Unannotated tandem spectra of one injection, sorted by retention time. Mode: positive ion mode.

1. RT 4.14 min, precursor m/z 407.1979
110.0438:2 127.0607:1 129.0749:1 130.9740:1 165.0666:1 170.0340:1 183.1320:1 202.0243:1 226.0984:1 231.0417:1 261.0901:1 263.0715:1 295.0584:1 308.1138:1 323.1344:1 333.1601:2 350.1268:1 351.1329:14 352.1382:4 353.1346:2 387.2448:1 405.2185:3 405.2551:4 407.1970:100

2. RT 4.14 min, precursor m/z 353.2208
79.0229:4 86.0630:5 91.0247:4 110.0426:5 120.0550:7 124.0516:7 130.9766:6 136.0483:4 144.0642:5 148.9895:5 157.0781:9 158.0689:4 159.0941:20 166.9976:5 171.0970:5 183.0563:5 185.0523:5 185.1123:20 186.1143:4 223.0320:4 267.1081:9 270.1721:10 335.2099:9 351.2042:25 353.2194:100

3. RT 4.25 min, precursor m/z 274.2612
70.0335:3 71.0523:2 88.0452:11 102.0627:7 105.0414:2 106.0579:7 148.9889:2 218.0944:2 230.2308:5 256.2469:20 257.2538:6 274.2607:100

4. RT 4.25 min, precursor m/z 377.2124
70.0350:1 110.0441:2 113.0316:3 116.0413:1 119.0577:1 120.0526:3 129.0743:2 130.9780:3 136.0489:1 145.0772:3 148.9868:2 159.0557:2 185.1139:1 231.0741:1 244.1041:4 292.1549:3 375.1974:5 375.2393:2 377.2122:100

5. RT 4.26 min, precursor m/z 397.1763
84.0487:9 86.0657:12 91.0243:6 95.0561:5 120.0547:14 129.0761:8 130.9764:13 147.0939:7 178.1062:6 183.1276:7 227.0877:6 240.1152:5 395.1710:5 395.2130:9 397.1771:100

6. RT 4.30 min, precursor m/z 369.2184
84.0491:6 84.9971:39 119.0621:4 133.0755:17 137.0356:8 137.0694:4 147.0904:11 151.0898:6 157.0782:9 160.0659:5 161.0743:27 162.0766:7 165.0313:13 175.0915:100 176.0952:13 179.0831:8 188.0645:5 193.1038:12 194.1056:5 199.1329:4 203.0895:23 208.0949:6 221.1003:65 222.1032:12 239.1128:4 254.1021:6 295.1406:5 295.1784:4 351.2085:20 352.2122:6

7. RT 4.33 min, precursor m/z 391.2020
110.0415:4 120.0551:7 389.2139:100 391.2040:17

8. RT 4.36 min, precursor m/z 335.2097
86.0661:6 118.0366:5 129.0745:5 148.9904:7 150.9852:9 163.0928:4 167.0047:7 168.9972:6 174.1061:27 175.1116:6 220.1183:24 221.1200:4 333.1512:12 333.1967:9 335.2098:100

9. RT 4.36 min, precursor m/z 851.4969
70.0306:15 86.0663:20 115.0617:12 120.0536:12 136.0526:9 155.0568:13 169.1121:61 183.1290:16 189.0675:19 211.1256:13 226.1013:11 227.0849:9 229.1379:17 231.1542:66 310.2011:17 324.2208:19 338.1250:31 339.1288:13 341.1751:10 360.1832:12 409.2004:60 437.1992:100 441.3032:43 442.3042:11 517.8027:10 550.2882:35 607.3147:10 616.3768:9 616.8652:9 617.3336:11 630.8416:16 644.0099:11 679.3738:10 742.4517:9 792.4539:11 847.9008:11

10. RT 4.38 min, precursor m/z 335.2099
84.0495:5 86.0660:6 130.9752:21 145.0798:8 148.9875:10 150.9837:7 167.0007:9 168.9971:10 174.1060:28 220.1178:29 317.1966:14 333.1587:5 333.1932:15 335.2090:100

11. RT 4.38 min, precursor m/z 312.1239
167.0385:53 168.0415:9 185.0511:100 186.0538:12 195.0365:12 213.0484:29 248.1047:14 266.1148:64 267.1181:9 295.0464:6 312.1226:6

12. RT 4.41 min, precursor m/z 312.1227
167.0382:55 168.0410:6 185.0508:100 186.0529:14 195.0356:11 213.0478:25 248.1017:10 266.1152:58 267.1181:6 295.0499:5

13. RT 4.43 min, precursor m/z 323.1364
130.9769:13 148.9877:6 167.0014:5 167.0666:5 170.9901:4 205.0197:8 213.0452:5 251.0251:4 251.1105:42 323.1360:100

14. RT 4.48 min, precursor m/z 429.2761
81.0392:2 84.0486:5 86.0646:2 129.0781:3 133.0395:7 147.0518:2 148.9877:3 155.0591:3 155.0961:3 280.1776:2 387.2261:12 389.2260:2 427.2489:3 429.2769:100

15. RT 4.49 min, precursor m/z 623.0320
269.9229:5 287.9371:4 289.9308:8 291.9264:5 329.9490:4 331.9432:13 333.9417:5 351.9513:9 353.9482:4 373.9566:4 391.9678:5 393.9635:24 395.9587:4 413.9703:14 415.9666:15 455.9828:19 457.9785:8 475.9892:22 477.9851:40 478.9828:4 540.0037:100 541.0071:11 558.0148:32 559.0197:4 623.0316:97

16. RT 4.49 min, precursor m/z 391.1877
154.9930:4 211.0616:26 227.0574:8 318.1181:7 335.1235:17 336.1198:4 359.1579:38 360.1625:11 361.1589:4 374.1834:84 375.1881:21 376.1842:6 389.2115:9 391.1879:100

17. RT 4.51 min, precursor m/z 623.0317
269.9243:4 287.9366:4 289.9296:9 290.9156:4 291.9254:5 329.9475:4 331.9436:12 333.9398:4 351.9523:8 353.9459:6 373.9570:5 393.9634:23 395.9596:4 413.9707:14 415.9660:13 455.9831:20 457.9802:6 475.9905:22 477.9855:38 478.9839:4 540.0041:98 541.0071:10 558.0148:32 623.0323:100

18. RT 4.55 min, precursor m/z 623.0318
289.9308:6 331.9440:11 333.9396:5 351.9518:7 353.9486:4 393.9631:20 395.9606:4 413.9719:13 415.9672:13 455.9836:18 457.9779:5 475.9893:22 477.9850:34 478.9840:4 540.0039:97 541.0068:10 558.0155:31 623.0316:100

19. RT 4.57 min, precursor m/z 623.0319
289.9307:6 331.9442:10 351.9497:7 353.9474:4 393.9631:20 413.9711:14 415.9657:12 455.9825:18 457.9805:6 475.9898:20 477.9853:34 540.0041:93 541.0058:10 558.0152:31 623.0318:100

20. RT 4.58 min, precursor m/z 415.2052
91.0230:4 107.0571:9 119.0587:100 120.0619:13 135.0558:14

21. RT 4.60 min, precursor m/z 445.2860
72.0475:13 186.1293:100 187.1325:14 214.1264:14

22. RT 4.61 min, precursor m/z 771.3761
397.1740:100 398.1778:26 399.1759:6 415.1857:23 416.1877:6

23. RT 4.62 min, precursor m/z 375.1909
154.9933:5 179.0322:7 195.0645:4 211.0611:18 302.1223:7 319.1257:11 343.1636:59 344.1668:14 358.1876:96 359.1909:25 360.1875:6 375.1909:100

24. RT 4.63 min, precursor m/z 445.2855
72.0476:14 186.1289:100 187.1321:13 214.1268:13

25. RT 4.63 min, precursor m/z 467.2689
254.1216:28 354.1798:100 355.1839:21 467.2685:70

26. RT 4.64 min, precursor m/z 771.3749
397.1743:100 398.1767:22 399.1722:5 415.1841:22 416.1872:7

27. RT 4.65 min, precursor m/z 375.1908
154.9929:6 179.0329:10 211.0607:18 302.1238:7 319.1249:10 343.1637:72 344.1665:18 345.1624:4 358.1876:99 359.1909:24 360.1870:7 375.1906:100

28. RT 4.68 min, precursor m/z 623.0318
269.9227:5 287.9367:4 289.9312:8 290.9159:5 291.9269:4 331.9447:13 333.9406:6 351.9510:9 353.9482:5 373.9569:4 393.9636:23 413.9718:15 415.9670:13 455.9825:20 457.9777:6 475.9888:25 477.9849:38 478.9847:4 540.0043:100 541.0063:11 558.0149:33 623.0316:100

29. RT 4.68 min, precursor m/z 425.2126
130.9763:7 167.0391:6 185.0510:21 195.0359:5 213.0487:18 248.1031:10 266.1152:100 267.1176:18 280.1335:10

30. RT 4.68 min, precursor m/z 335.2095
130.9760:8 148.9869:7 256.2559:5 333.1921:11 335.2065:100

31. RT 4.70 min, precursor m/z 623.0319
269.9240:5 287.9357:4 289.9311:9 290.9150:4 291.9269:4 329.9490:5 331.9452:12 351.9511:10 353.9472:6 393.9640:23 395.9622:4 413.9716:15 415.9652:15 455.9830:20 457.9790:7 475.9895:20 477.9854:42 478.9828:5 540.0048:100 541.0074:10 558.0158:34 623.0327:100

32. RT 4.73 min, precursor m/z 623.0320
269.9228:4 289.9308:8 291.9271:4 331.9437:11 351.9515:7 353.9467:4 393.9639:25 395.9593:4 413.9702:14 415.9663:13 455.9825:20 457.9785:6 475.9906:21 477.9857:38 478.9858:4 540.0037:96 541.0073:9 558.0148:34 623.0319:100

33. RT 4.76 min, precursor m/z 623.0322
125.9662:4 289.9315:5 331.9442:11 351.9518:8 353.9467:4 393.9635:22 413.9697:15 415.9669:13 455.9835:19 457.9786:6 475.9900:22 477.9854:36 540.0038:100 541.0059:10 558.0157:33 623.0317:100

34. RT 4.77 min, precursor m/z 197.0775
77.0051:9 91.0234:30 95.0182:10 98.0298:6 105.0057:100 119.0226:58 124.0855:7 137.0510:5 154.0518:19 169.1120:9

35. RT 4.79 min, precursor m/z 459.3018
72.0471:13 86.0650:15 127.0601:5 132.0740:4 168.1164:5 186.1284:100 187.1323:14 200.1464:26 214.1259:21 215.1250:4 311.0906:4 328.1955:5

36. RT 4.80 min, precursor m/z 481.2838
120.0559:4 130.9761:6 155.0431:5 254.1193:26 255.1237:7 268.1433:5 368.1953:100 369.1982:23 370.2026:7 423.1747:5 461.1880:7 479.2015:5 481.2824:71

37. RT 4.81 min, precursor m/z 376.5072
255.2171:100 256.2214:16 358.1877:5 374.3176:15

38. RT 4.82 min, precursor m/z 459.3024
72.0491:5 132.0761:5 186.1291:100 187.1339:17 214.1276:21 328.1996:6

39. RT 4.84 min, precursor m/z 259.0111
98.9469:7 100.9629:5 118.9751:10 130.9765:100 131.9801:7 148.9886:67 166.9555:15 167.0009:24 168.9538:5 184.9675:5 219.0735:6 223.0317:6

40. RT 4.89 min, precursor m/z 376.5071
223.0318:4 255.2177:100 256.2213:23 358.1855:4 374.3168:6

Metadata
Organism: Micrococcus sp.
Mass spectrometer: impact HD
Material: culture extract of skin isolate
Medium: TSB
Setting: human skin isolate
Extract: SPE HLB, 100% MeOH elution
Data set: Human Skin Microbiome Isolates
Tags: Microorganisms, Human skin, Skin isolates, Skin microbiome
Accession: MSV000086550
